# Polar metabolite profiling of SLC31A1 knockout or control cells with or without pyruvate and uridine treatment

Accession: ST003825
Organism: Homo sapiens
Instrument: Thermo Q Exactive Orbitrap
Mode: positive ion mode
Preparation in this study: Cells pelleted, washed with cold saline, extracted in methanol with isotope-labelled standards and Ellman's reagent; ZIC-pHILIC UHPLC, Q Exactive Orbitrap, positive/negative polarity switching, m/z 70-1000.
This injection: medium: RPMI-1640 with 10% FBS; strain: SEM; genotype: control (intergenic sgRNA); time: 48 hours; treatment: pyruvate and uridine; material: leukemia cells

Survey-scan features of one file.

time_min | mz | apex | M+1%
8.44 | 233.076 | 2.4e6 | 8
8.46 | 125.076 | 2.9e6 | -
8.46 | 192.086 | 2.5e6 | 8
8.46 | 74.060 | 8.9e5 | -
8.53 | 132.066 | 8.2e7 | 6
8.53 | 165.088 | 1.3e7 | -
8.53 | 156.077 | 1.1e7 | 6
8.53 | 86.060 | 1.8e6 | -
8.53 | 355.067 | 5.8e5 | -
8.53 | 164.084 | 5.3e5 | -
8.53 | 114.055 | 5.1e5 | -
8.53 | 110.071 | 4.7e5 | -
8.53 | 293.086 | 4.4e5 | -
8.56 | 118.079 | 1.4e6 | -
8.58 | 441.161 | 1.6e7 | 21
8.61 | 132.076 | 1.2e7 | 5
8.63 | 133.069 | 2.8e6 | -
8.63 | 94.062 | 8.6e5 | -
8.63 | 171.149 | 8.3e5 | -
8.63 | 280.091 | 5.2e5 | -
8.66 | 666.129 | 4.2e5 | 24
8.68 | 258.110 | 1.2e8 | 9
8.68 | 90.055 | 8.7e6 | 3
8.68 | 104.107 | 6.1e6 | 5
8.68 | 247.092 | 1.2e6 | 11
8.68 | 184.073 | 8.7e5 | -
8.68 | 125.000 | 7.5e5 | -
8.68 | 259.107 | 4.4e5 | -
8.71 | 94.062 | 1.3e6 | -
8.71 | 129.066 | 6.5e5 | -
8.71 | 280.102 | 6.0e5 | -
8.73 | 430.107 | 9.8e5 | 18
8.73 | 323.094 | 7.8e5 | -
8.76 | 293.097 | 4.6e6 | 11
8.76 | 345.055 | 1.2e6 | 13
8.76 | 437.091 | 7.1e5 | 20
8.76 | 210.061 | 6.9e5 | -
8.76 | 322.075 | 6.6e5 | -
8.76 | 357.080 | 4.8e5 | -
8.76 | 204.044 | 4.6e5 | -
